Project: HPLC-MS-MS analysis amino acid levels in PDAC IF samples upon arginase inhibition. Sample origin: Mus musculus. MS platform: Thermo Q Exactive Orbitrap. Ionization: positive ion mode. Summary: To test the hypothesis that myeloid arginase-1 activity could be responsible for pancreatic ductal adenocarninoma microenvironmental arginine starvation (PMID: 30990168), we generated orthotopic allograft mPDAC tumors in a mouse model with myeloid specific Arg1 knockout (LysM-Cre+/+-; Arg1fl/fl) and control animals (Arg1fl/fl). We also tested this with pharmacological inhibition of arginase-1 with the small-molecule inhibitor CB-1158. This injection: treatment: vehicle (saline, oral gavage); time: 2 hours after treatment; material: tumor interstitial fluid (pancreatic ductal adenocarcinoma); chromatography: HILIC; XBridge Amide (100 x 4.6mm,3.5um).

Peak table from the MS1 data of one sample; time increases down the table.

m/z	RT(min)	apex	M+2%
154.0860	5.94	6.7e4	-
496.8045	5.94	5.7e4	-
495.2193	5.94	5.3e4	-
190.9442	5.94	5.2e4	-
422.1959	5.94	4.6e4	-
276.2164	5.94	4.5e4	-
217.1043	5.94	3.7e4	-
176.0916	5.94	3.1e4	-
430.2635	5.94	2.9e4	-
117.1133	5.97	3.4e5	-
156.9982	5.97	8.7e4	-
217.0193	5.97	7.7e4	-
113.0344	5.97	6.6e4	-
220.1693	5.97	5.1e4	-
243.9577	5.97	4.7e4	-
230.2110	5.97	4.3e4	-
98.0712	5.97	3.8e4	-
187.1191	5.97	3.3e4	-
161.0918	5.97	2.9e4	-
197.0394	5.99	4.4e5	-
158.8430	5.99	3.3e5	-
156.8450	5.99	3.0e5	-
142.8691	5.99	1.2e5	-
312.2162	5.99	1.1e5	-
275.0675	5.99	1.1e5	-
140.8711	5.99	1.0e5	-
360.2734	5.99	8.1e4	-
154.0497	5.99	7.5e4	-
177.0656	5.99	4.1e4	-
160.8410	5.99	3.8e4	-
292.0940	5.99	3.3e4	-
155.1540	6.02	3.6e5	-
168.0653	6.02	3.4e5	-
358.2579	6.02	2.0e5	-
198.0103	6.02	8.4e4	-
150.0548	6.02	8.1e4	-
318.2268	6.02	6.4e4	-
241.9597	6.02	5.5e4	-
147.0762	6.02	5.1e4	-
438.1731	6.02	4.5e4	-
241.0927	6.02	4.1e4	-
156.9837	6.02	3.8e4	-
451.1927	6.02	2.9e4	-
278.9553	6.04	3.9e5	-
369.1068	6.04	3.3e5	-
167.0483	6.04	2.9e5	-
241.2033	6.04	2.4e5	-
214.1587	6.04	1.5e5	-
262.9810	6.04	1.2e5	-
353.1327	6.04	1.1e5	-
206.0271	6.04	9.3e4	-
181.0199	6.04	8.5e4	-
409.1825	6.04	8.2e4	-
365.1563	6.04	8.1e4	-
321.1303	6.04	8.0e4	-
376.9315	6.04	7.7e4	-
336.2159	6.04	7.0e4	-
181.0365	6.04	6.9e4	-
482.1988	6.04	5.0e4	-
338.9663	6.04	4.7e4	-
247.0036	6.04	3.7e4	-
287.1250	6.07	4.6e5	-
323.0393	6.07	9.6e4	-
325.0805	6.07	9.2e4	-
261.0731	6.07	8.9e4	-
265.1311	6.07	6.4e4	-
379.9923	6.07	5.5e4	-
344.2272	6.07	5.3e4	-
300.2164	6.07	5.1e4	-
266.1513	6.07	4.7e4	-
378.1727	6.07	3.9e4	-
146.1173	6.07	3.2e4	-
462.2665	6.07	3.1e4	-
457.7936	6.09	3.9e5	-
473.2635	6.09	3.6e5	-
490.2703	6.09	3.6e5	-
487.2348	6.09	9.6e4	-
245.0992	6.09	9.6e4	-
166.0542	6.09	9.1e4	-
482.2850	6.09	8.6e4	-
389.2038	6.09	8.2e4	-
479.2476	6.09	8.0e4	-
299.1384	6.09	6.8e4	-
460.2722	6.09	5.5e4	-
481.1600	6.09	4.0e4	-
169.1334	6.09	3.6e4	-
432.2794	6.09	3.4e4	-
83.0868	6.09	2.8e4	-
425.1698	6.11	3.8e5	-
445.2663	6.11	3.3e5	-
259.1285	6.11	2.5e5	-
243.0985	6.11	2.1e5	-
158.0122	6.11	1.9e5	-
468.2565	6.11	1.8e5	-
472.7985	6.11	1.3e5	-
494.8103	6.11	9.8e4	-
323.0651	6.11	9.0e4	-
226.0475	6.11	8.0e4	-
445.2316	6.11	5.6e4	-
483.2621	6.11	4.9e4	-
394.2884	6.11	4.2e4	-
416.2134	6.11	4.2e4	-
358.0116	6.11	4.0e4	-
142.0346	6.11	3.6e4	-
101.0931	6.11	3.2e4	-
206.0771	6.14	6.4e5	16
335.2211	6.14	3.1e5	-
393.2243	6.14	2.3e5	-
317.2104	6.14	1.6e5	-
332.2426	6.14	1.6e5	-
224.0876	6.14	1.6e5	-
462.5076	6.14	1.4e5	-
471.9227	6.14	1.4e5	-
420.1916	6.14	1.3e5	-
491.1470	6.14	1.1e5	-
124.9995	6.14	8.0e4	-
200.0043	6.14	6.4e4	-
207.0776	6.14	6.0e4	-
202.9938	6.14	5.9e4	-
419.1825	6.14	5.3e4	-
241.0254	6.14	4.9e4	-
157.0970	6.14	4.3e4	-
204.0156	6.14	4.2e4	-
216.1591	6.14	4.2e4	-
223.0518	6.14	4.1e4	-
245.0423	6.14	4.0e4	-
242.0227	6.14	3.8e4	-
337.1426	6.14	3.8e4	-
226.0727	6.14	3.7e4	-
447.1518	6.14	3.5e4	-
183.0612	6.16	4.5e5	-
286.2008	6.16	4.4e5	-
240.0652	6.16	3.2e5	-
185.0210	6.16	2.7e5	-
150.0581	6.16	2.5e5	-
218.0333	6.16	2.0e5	-
315.1333	6.16	1.7e5	-
476.2282	6.16	1.2e5	-
239.9770	6.16	1.2e5	-
456.1322	6.16	1.1e5	-
188.0139	6.16	1.1e5	-
240.0274	6.16	9.1e4	-
418.1751	6.16	8.2e4	-
423.1522	6.16	7.8e4	-
263.0315	6.16	6.6e4	-
141.0048	6.16	6.3e4	-
161.9926	6.16	5.3e4	-
238.9874	6.16	5.1e4	-
282.0132	6.16	4.6e4	-
394.1463	6.16	4.1e4	-
201.0717	6.16	4.0e4	-
214.9625	6.16	3.8e4	-
208.0634	6.16	3.8e4	-
230.9163	6.16	3.6e4	-
395.9674	6.16	3.2e4	-
145.0970	6.18	6.9e5	-
128.0704	6.18	6.3e5	-
218.9429	6.18	4.0e5	-
294.9288	6.18	3.5e5	-
453.1666	6.18	3.1e5	-
164.0916	6.18	3.0e5	-
339.0168	6.18	2.4e5	-
202.9690	6.18	2.3e5	-
415.2108	6.18	1.5e5	-
432.2367	6.18	1.3e5	-
316.2336	6.18	9.6e4	-
181.0207	6.18	9.0e4	-
354.9408	6.18	8.7e4	-
172.0400	6.18	8.3e4	-
296.9270	6.18	8.1e4	-
429.3174	6.18	8.0e4	-
360.9575	6.18	7.8e4	-
208.1112	6.18	7.8e4	-
393.2462	6.18	6.0e4	-
197.9603	6.18	5.4e4	-
409.2192	6.18	5.0e4	-
254.9108	6.18	4.2e4	-
202.0556	6.18	4.2e4	-
227.0693	6.18	4.1e4	-
254.9607	6.18	4.1e4	-
241.9719	6.18	3.4e4	-
256.9732	6.18	3.2e4	-
185.0509	6.21	1.1e5	-
139.1228	6.21	1.0e5	-
186.9951	6.21	9.0e4	-
111.0439	6.21	6.7e4	-
296.1364	6.21	4.6e4	-
141.1384	6.21	3.6e4	-
171.1490	6.23	6.0e5	-
163.1326	6.23	1.3e5	-
180.1592	6.23	3.9e4	-
251.9192	6.23	3.3e4	-
154.0972	6.26	2.7e5	-
380.2552	6.26	1.9e5	-
217.0160	6.26	1.4e5	-
142.1589	6.26	3.6e4	-
319.1631	6.28	3.3e5	-
81.9877	6.28	3.3e5	-
139.0177	6.28	1.9e5	-
262.1055	6.28	1.8e5	-
